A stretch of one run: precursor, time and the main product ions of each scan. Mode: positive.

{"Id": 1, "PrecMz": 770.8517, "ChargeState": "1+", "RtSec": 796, "peaks": {"90.977": 605, "129.988": 145, "150.987": 36, "151.001": 38, "158.964": 677, "197.974": 48, "217.208": 191, "217.235": 95, "226.952": 999, "303.332": 68, "362.926": 110}}

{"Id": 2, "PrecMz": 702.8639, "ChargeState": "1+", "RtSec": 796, "peaks": {"74.097": 31, "80.948": 35, "89.060": 56, "90.977": 796, "129.988": 132, "158.964": 622, "216.921": 35, "226.952": 999, "265.962": 57, "362.926": 92, "433.141": 30}}

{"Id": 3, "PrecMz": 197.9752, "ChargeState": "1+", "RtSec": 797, "peaks": {"56.961": 33, "62.982": 999, "85.998": 117, "90.977": 113, "129.988": 670, "142.159": 291, "182.162": 37}}

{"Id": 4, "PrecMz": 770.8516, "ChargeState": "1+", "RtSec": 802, "peaks": {"67.054": 37, "74.097": 73, "90.977": 595, "114.145": 34, "129.988": 165, "158.964": 659, "226.952": 999, "265.961": 63, "303.346": 85, "304.972": 43, "362.929": 62, "388.022": 46, "718.857": 51}}

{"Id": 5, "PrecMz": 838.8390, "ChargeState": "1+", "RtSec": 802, "peaks": {"90.977": 458, "104.998": 37, "127.145": 40, "129.988": 106, "158.964": 543, "226.951": 999, "226.976": 68, "265.962": 76, "294.941": 49, "303.318": 81, "303.351": 62, "335.032": 38, "362.927": 141, "430.912": 43}}

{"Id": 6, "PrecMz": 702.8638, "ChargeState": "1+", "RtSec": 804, "peaks": {"80.949": 32, "90.977": 608, "129.988": 103, "158.964": 502, "185.120": 26, "189.930": 26, "226.952": 999, "239.001": 27, "294.942": 38, "362.925": 57, "614.181": 27}}

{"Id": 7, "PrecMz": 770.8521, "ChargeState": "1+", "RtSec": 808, "peaks": {"74.097": 56, "80.948": 39, "90.977": 688, "129.988": 177, "158.964": 607, "226.952": 999, "265.962": 86, "303.315": 68, "362.924": 99, "682.336": 43}}

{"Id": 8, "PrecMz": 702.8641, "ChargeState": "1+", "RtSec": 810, "peaks": {"55.069": 28, "70.880": 28, "74.097": 57, "80.949": 37, "90.977": 776, "110.856": 26, "129.988": 142, "158.964": 649, "167.874": 30, "216.923": 34, "226.952": 999, "255.935": 34, "265.964": 52, "294.940": 31, "303.319": 66, "326.951": 29, "362.927": 39, "518.484": 31}}

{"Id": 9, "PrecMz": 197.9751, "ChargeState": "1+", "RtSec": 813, "peaks": {"62.982": 999, "76.042": 40, "85.998": 145, "90.977": 53, "129.988": 800, "142.159": 304, "178.065": 40}}

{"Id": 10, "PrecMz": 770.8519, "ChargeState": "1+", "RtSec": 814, "peaks": {"53.987": 31, "54.056": 32, "80.948": 50, "89.027": 37, "90.977": 605, "129.987": 170, "156.174": 44, "158.964": 518, "226.952": 999, "265.962": 99, "303.312": 60, "303.345": 47, "362.925": 99, "709.058": 42}}

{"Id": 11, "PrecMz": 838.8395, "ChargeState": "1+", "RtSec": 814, "peaks": {"64.022": 40, "65.992": 47, "69.000": 36, "90.977": 455, "102.100": 40, "129.988": 117, "158.964": 440, "198.070": 40, "226.952": 999, "228.746": 49, "265.963": 48, "296.948": 38, "303.334": 60, "362.927": 141, "430.917": 45, "457.997": 37}}

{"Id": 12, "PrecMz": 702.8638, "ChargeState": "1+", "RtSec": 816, "peaks": {"74.097": 46, "80.948": 37, "90.977": 709, "129.988": 115, "156.175": 30, "158.964": 553, "163.147": 31, "164.112": 25, "197.978": 26, "206.143": 25, "212.916": 29, "226.952": 999, "265.964": 44, "362.927": 51}}

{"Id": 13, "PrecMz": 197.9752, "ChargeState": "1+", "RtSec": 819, "peaks": {"57.070": 41, "62.982": 999, "83.888": 37, "85.998": 125, "90.977": 120, "122.053": 38, "129.988": 684, "142.159": 293, "155.865": 53}}

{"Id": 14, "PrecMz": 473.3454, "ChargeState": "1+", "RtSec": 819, "peaks": {"74.097": 100, "219.777": 169, "287.002": 62, "300.961": 62, "473.346": 999}}

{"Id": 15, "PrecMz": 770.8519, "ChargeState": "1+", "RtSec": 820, "peaks": {"72.892": 36, "74.097": 53, "90.977": 598, "129.987": 149, "156.175": 183, "158.964": 598, "217.102": 41, "218.910": 41, "221.223": 85, "226.952": 999, "265.963": 90, "294.941": 65, "296.896": 45, "345.053": 44, "362.926": 118, "513.805": 40, "638.491": 43}}

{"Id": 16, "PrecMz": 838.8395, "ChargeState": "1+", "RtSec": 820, "peaks": {"90.977": 435, "129.987": 118, "158.964": 529, "166.984": 47, "226.952": 999, "265.962": 77, "294.938": 97, "303.322": 94, "362.926": 181, "430.914": 81, "469.716": 46, "663.193": 52}}

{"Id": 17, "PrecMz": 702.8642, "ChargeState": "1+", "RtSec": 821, "peaks": {"82.884": 25, "90.977": 686, "129.988": 138, "158.964": 576, "211.802": 30, "218.839": 100, "226.952": 999, "294.941": 28, "362.926": 43, "460.390": 30, "583.306": 30}}

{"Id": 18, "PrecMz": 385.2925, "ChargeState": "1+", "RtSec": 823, "peaks": {"53.322": 51, "55.763": 52, "63.661": 51, "79.438": 54, "88.183": 54, "113.290": 55, "129.799": 55, "200.185": 57, "205.741": 52, "217.712": 167, "217.738": 182, "354.477": 61, "385.294": 999}}

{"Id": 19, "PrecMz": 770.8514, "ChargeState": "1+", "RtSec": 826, "peaks": {"62.982": 37, "74.097": 48, "82.082": 42, "90.977": 613, "129.015": 31, "129.988": 133, "156.175": 70, "158.964": 565, "206.255": 34, "220.946": 30, "226.926": 49, "226.952": 999, "265.963": 48, "304.972": 36, "362.928": 90, "446.739": 35}}

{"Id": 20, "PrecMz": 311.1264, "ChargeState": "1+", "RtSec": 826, "peaks": {"142.939": 999, "184.888": 29, "198.992": 27, "216.797": 152, "216.823": 43, "255.199": 25, "303.324": 72, "311.127": 451}}

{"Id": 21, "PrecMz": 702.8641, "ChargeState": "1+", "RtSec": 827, "peaks": {"70.970": 26, "74.097": 29, "80.948": 30, "90.977": 765, "129.987": 134, "156.175": 56, "158.964": 610, "174.824": 26, "226.952": 999, "265.962": 48, "299.035": 25, "362.927": 37, "524.880": 28, "676.671": 29}}

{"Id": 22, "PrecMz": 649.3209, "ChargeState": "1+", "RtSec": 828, "peaks": {"219.092": 57, "219.116": 54, "303.346": 50, "529.369": 241, "649.324": 999}}

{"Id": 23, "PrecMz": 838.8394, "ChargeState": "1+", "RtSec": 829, "peaks": {"74.097": 49, "90.977": 533, "93.932": 41, "102.013": 44, "129.988": 156, "158.964": 534, "200.009": 42, "226.926": 52, "226.952": 999, "265.962": 72, "294.939": 64, "303.329": 113, "304.972": 40, "362.926": 213, "373.182": 44, "430.919": 61}}

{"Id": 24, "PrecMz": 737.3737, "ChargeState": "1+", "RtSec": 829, "peaks": {"57.071": 35, "74.097": 359, "81.928": 47, "107.890": 34, "129.988": 34, "617.424": 268, "737.374": 999}}

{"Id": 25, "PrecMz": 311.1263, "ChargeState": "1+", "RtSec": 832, "peaks": {"142.939": 999, "184.889": 73, "225.037": 67, "303.316": 137, "311.127": 480}}

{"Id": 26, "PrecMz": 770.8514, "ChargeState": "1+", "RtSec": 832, "peaks": {"87.882": 31, "90.977": 635, "120.121": 30, "126.900": 29, "129.987": 107, "133.107": 36, "158.964": 566, "226.926": 48, "226.952": 999, "265.963": 79, "294.938": 42, "303.328": 105, "362.925": 90, "430.910": 49}}

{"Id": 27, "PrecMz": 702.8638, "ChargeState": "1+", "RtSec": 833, "peaks": {"74.097": 31, "80.948": 28, "90.977": 828, "129.935": 31, "129.987": 146, "156.175": 164, "157.178": 64, "158.964": 696, "163.949": 29, "169.998": 29, "226.926": 37, "226.952": 999, "265.963": 36, "294.943": 42, "303.317": 78, "309.750": 28, "362.926": 55}}

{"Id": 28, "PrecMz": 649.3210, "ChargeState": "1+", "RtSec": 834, "peaks": {"142.939": 42, "218.811": 152, "262.286": 47, "529.374": 263, "649.316": 999}}

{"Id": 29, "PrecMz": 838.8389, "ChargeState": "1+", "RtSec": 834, "peaks": {"62.982": 38, "90.977": 494, "129.988": 135, "158.964": 500, "226.926": 48, "226.952": 999, "265.963": 110, "294.941": 53, "350.796": 38, "362.925": 187, "510.873": 43, "676.538": 41}}

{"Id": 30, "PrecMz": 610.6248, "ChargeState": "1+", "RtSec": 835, "peaks": {"74.097": 171, "133.131": 30, "217.223": 84, "217.249": 69, "267.300": 28, "281.296": 280, "282.279": 999, "299.305": 229, "303.331": 48, "304.209": 30, "388.684": 31, "430.096": 32, "537.537": 62}}

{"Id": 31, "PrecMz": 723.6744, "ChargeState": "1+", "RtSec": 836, "peaks": {"59.981": 41, "80.948": 104, "82.945": 49, "90.977": 180, "129.988": 46, "158.964": 46, "216.924": 47, "218.920": 41, "220.189": 69, "220.210": 54, "265.963": 49, "387.025": 39, "408.680": 40, "409.368": 42, "488.309": 38, "723.675": 999}}

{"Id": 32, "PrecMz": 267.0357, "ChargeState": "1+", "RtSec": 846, "peaks": {"73.047": 845, "91.058": 999, "95.086": 117, "143.188": 111, "229.001": 384, "252.983": 384, "265.021": 283}}

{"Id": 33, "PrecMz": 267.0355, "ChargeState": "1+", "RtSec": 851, "peaks": {"59.032": 21, "61.011": 25, "73.047": 999, "75.027": 25, "91.058": 925, "93.037": 25, "114.073": 44, "192.983": 21, "210.992": 22, "211.028": 59, "225.042": 59, "227.023": 140, "229.002": 420, "247.013": 74, "248.988": 56, "250.975": 26, "251.005": 98, "251.977": 27, "252.984": 254, "265.021": 253, "267.035": 222}}

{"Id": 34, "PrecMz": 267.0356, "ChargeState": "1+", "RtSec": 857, "peaks": {"73.047": 999, "75.027": 22, "91.058": 905, "114.073": 35, "192.983": 26, "210.992": 21, "211.028": 43, "223.027": 26, "225.043": 59, "227.022": 105, "229.001": 362, "247.012": 51, "248.991": 34, "251.004": 84, "252.983": 290, "254.963": 20, "265.020": 226, "267.035": 241}}

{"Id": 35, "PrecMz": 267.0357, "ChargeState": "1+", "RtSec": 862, "peaks": {"59.032": 31, "61.011": 31, "73.047": 999, "75.027": 29, "91.058": 973, "114.074": 66, "162.995": 29, "190.989": 126, "192.984": 42, "208.955": 80, "211.028": 55, "220.982": 122, "225.043": 70, "227.023": 117, "229.002": 400, "247.012": 42, "248.988": 32, "250.970": 28, "251.004": 81, "252.983": 303, "265.019": 260, "267.035": 280}}

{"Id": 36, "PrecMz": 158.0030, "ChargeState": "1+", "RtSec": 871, "peaks": {"57.034": 24, "63.003": 29, "72.082": 54, "74.061": 24, "78.998": 169, "97.008": 331, "100.076": 31, "106.992": 429, "113.060": 52, "116.071": 47, "120.023": 23, "125.003": 999, "130.008": 27, "148.019": 57}}

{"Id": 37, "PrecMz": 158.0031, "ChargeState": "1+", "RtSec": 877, "peaks": {"63.003": 29, "72.081": 28, "78.998": 155, "97.008": 309, "106.992": 431, "113.060": 21, "116.071": 22, "125.003": 999, "148.019": 44}}

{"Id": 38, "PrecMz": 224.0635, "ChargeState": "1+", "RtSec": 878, "peaks": {"84.938": 53, "102.949": 83, "114.949": 116, "119.951": 42, "137.964": 136, "153.959": 84, "155.975": 999, "156.983": 208, "159.946": 84, "174.994": 73, "177.957": 589, "178.121": 38, "200.973": 342, "210.012": 80, "224.065": 111}}

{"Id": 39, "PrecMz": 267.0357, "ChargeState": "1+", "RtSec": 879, "peaks": {"67.936": 26, "73.047": 962, "75.027": 32, "91.058": 999, "110.844": 32, "114.074": 49, "211.028": 49, "219.877": 62, "225.042": 48, "227.023": 114, "229.001": 433, "240.949": 30, "247.013": 60, "248.989": 81, "251.004": 64, "252.983": 280, "265.020": 231, "267.035": 239}}

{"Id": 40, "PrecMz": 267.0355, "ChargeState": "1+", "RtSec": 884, "peaks": {"59.032": 21, "73.047": 999, "75.027": 34, "91.058": 939, "114.074": 51, "192.983": 26, "210.991": 30, "211.027": 55, "218.144": 54, "225.041": 68, "227.022": 109, "229.002": 402, "240.948": 26, "247.013": 72, "248.989": 57, "250.970": 44, "251.004": 93, "252.984": 281, "265.020": 228, "267.035": 239}}

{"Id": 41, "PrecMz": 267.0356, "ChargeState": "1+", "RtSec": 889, "peaks": {"73.047": 999, "75.027": 34, "91.058": 905, "114.073": 39, "211.027": 55, "218.136": 21, "218.161": 29, "225.042": 60, "227.023": 98, "229.002": 347, "240.947": 35, "247.012": 52, "248.988": 38, "250.969": 26, "251.004": 84, "252.983": 252, "265.020": 234, "267.035": 220}}

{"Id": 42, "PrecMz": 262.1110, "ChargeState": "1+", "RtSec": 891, "peaks": {"73.048": 425, "91.058": 424, "221.085": 123, "224.271": 57, "239.095": 999}}

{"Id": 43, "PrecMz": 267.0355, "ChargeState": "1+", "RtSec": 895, "peaks": {"59.032": 22, "73.047": 999, "75.027": 24, "91.058": 907, "114.074": 50, "192.983": 29, "210.990": 24, "211.027": 77, "223.027": 26, "225.043": 59, "227.022": 113, "229.001": 342, "240.946": 27, "247.012": 34, "248.990": 40, "250.974": 21, "251.005": 86, "252.983": 276, "265.020": 241, "267.035": 222}}

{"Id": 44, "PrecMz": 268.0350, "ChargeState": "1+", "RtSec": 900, "peaks": {"67.958": 41, "71.005": 115, "71.010": 67, "73.047": 999, "74.047": 249, "74.051": 119, "91.058": 947, "92.056": 216, "92.063": 50, "115.133": 40, "145.852": 40, "212.029": 54, "219.898": 65, "219.921": 143, "228.023": 114, "229.002": 201, "230.002": 326, "249.988": 77, "252.004": 97, "253.983": 369, "266.020": 309, "268.035": 367}}

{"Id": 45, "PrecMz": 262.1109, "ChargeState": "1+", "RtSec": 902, "peaks": {"73.048": 428, "91.058": 408, "183.778": 42, "218.140": 139, "221.085": 99, "239.070": 32, "239.095": 999}}

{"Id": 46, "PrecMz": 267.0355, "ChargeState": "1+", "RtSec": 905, "peaks": {"61.011": 29, "73.047": 999, "75.027": 34, "91.058": 891, "114.074": 34, "192.983": 26, "210.992": 26, "211.027": 65, "219.924": 25, "223.027": 31, "225.043": 59, "227.023": 122, "229.002": 323, "240.947": 29, "247.013": 49, "248.990": 41, "250.973": 30, "251.003": 74, "252.983": 263, "265.020": 214, "267.035": 214}}

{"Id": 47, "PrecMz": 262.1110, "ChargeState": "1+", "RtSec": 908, "peaks": {"73.047": 433, "89.903": 49, "91.058": 490, "221.085": 106, "224.285": 49, "239.095": 999}}

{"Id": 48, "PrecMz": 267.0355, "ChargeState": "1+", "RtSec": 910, "peaks": {"61.012": 22, "73.047": 999, "75.027": 23, "91.058": 888, "114.074": 45, "211.027": 44, "223.026": 21, "225.042": 54, "227.022": 109, "229.002": 386, "240.948": 23, "247.012": 53, "248.988": 43, "251.003": 75, "251.977": 23, "252.983": 248, "265.020": 221, "267.035": 211}}

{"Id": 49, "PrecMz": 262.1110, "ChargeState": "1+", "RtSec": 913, "peaks": {"73.048": 395, "91.058": 480, "171.806": 47, "221.084": 117, "239.095": 999}}

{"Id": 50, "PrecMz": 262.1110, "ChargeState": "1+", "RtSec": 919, "peaks": {"73.047": 384, "91.058": 499, "131.973": 41, "175.897": 35, "221.085": 95, "223.969": 46, "239.095": 999, "253.970": 37}}

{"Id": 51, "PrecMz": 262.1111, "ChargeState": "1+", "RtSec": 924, "peaks": {"73.048": 463, "91.058": 537, "114.074": 41, "158.055": 41, "221.086": 97, "239.095": 999}}

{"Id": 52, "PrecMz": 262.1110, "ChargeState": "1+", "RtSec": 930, "peaks": {"53.895": 31, "73.047": 417, "88.023": 39, "91.058": 499, "114.074": 61, "144.022": 37, "164.797": 39, "167.803": 41, "221.085": 90, "223.964": 42, "239.095": 999}}

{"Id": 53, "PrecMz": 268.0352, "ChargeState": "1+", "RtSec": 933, "peaks": {"71.005": 113, "71.010": 66, "73.047": 971, "74.047": 255, "74.051": 117, "91.058": 999, "92.056": 236, "92.063": 46, "117.917": 36, "212.027": 84, "226.043": 67, "227.021": 41, "228.021": 60, "229.002": 158, "230.001": 295, "248.011": 54, "249.989": 58, "252.006": 89, "252.981": 35, "253.983": 333, "266.020": 332, "268.036": 304}}

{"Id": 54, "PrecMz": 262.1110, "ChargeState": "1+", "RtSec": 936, "peaks": {"73.047": 496, "91.058": 488, "97.123": 37, "221.084": 124, "239.095": 999}}

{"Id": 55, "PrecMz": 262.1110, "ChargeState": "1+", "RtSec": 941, "peaks": {"73.048": 475, "91.058": 573, "116.054": 45, "120.844": 35, "214.972": 37, "221.085": 120, "239.095": 999}}

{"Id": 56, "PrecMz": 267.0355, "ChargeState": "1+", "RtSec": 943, "peaks": {"61.011": 27, "73.047": 999, "75.027": 29, "91.058": 850, "114.074": 40, "210.991": 21, "211.027": 55, "219.763": 21, "223.027": 23, "225.042": 59, "227.022": 96, "229.001": 347, "240.946": 31, "247.013": 55, "248.989": 44, "250.971": 24, "251.004": 88, "252.983": 263, "265.020": 223, "267.035": 212}}

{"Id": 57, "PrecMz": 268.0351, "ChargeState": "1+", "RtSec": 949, "peaks": {"59.032": 33, "71.005": 113, "71.010": 65, "73.047": 999, "74.047": 249, "74.051": 116, "74.055": 36, "75.027": 63, "91.058": 911, "92.056": 274, "142.029": 32, "212.030": 43, "226.044": 70, "228.023": 84, "229.001": 146, "230.002": 294, "248.012": 43, "252.005": 109, "253.984": 345, "266.020": 344, "268.036": 309}}

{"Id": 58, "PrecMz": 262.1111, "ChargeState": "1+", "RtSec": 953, "peaks": {"73.047": 455, "91.058": 500, "221.084": 119, "239.095": 999}}

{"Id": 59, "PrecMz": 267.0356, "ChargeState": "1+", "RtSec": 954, "peaks": {"73.047": 999, "75.027": 30, "91.058": 888, "114.074": 43, "211.027": 59, "223.028": 24, "225.042": 65, "227.023": 117, "229.002": 382, "240.947": 25, "247.012": 51, "248.989": 42, "250.971": 25, "251.005": 69, "252.983": 258, "265.020": 205, "267.035": 210}}

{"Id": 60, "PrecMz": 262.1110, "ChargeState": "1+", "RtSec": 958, "peaks": {"73.047": 540, "91.058": 512, "95.061": 42, "221.084": 100, "239.095": 999}}

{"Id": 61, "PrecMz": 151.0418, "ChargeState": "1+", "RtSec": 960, "peaks": {"67.030": 343, "67.055": 507, "68.033": 483, "69.058": 898, "73.048": 430, "75.027": 302, "81.071": 824, "82.053": 545, "86.024": 308, "91.058": 375, "93.037": 360, "93.055": 419, "95.086": 880, "100.936": 666, "105.070": 320, "109.065": 503, "109.077": 315, "109.102": 662, "110.080": 760, "123.080": 403, "135.012": 376, "151.042": 999}}

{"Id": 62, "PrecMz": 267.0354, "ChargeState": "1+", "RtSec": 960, "peaks": {"61.011": 28, "73.047": 999, "75.027": 23, "91.058": 880, "114.074": 46, "192.983": 22, "211.027": 59, "223.028": 23, "225.043": 61, "227.022": 104, "229.002": 372, "240.947": 25, "247.013": 57, "248.988": 42, "250.968": 24, "251.004": 89, "252.983": 273, "265.020": 202, "267.035": 202}}

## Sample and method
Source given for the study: environmental samples
Mass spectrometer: Q Exactive HF
Preparation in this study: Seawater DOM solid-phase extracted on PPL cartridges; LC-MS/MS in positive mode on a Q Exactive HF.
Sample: setting: incubation experiment E2; extract: PPL solid-phase extraction; material: seawater dissolved organic matter; method: LC-MS/MS positive mode, Q Exactive HF
Data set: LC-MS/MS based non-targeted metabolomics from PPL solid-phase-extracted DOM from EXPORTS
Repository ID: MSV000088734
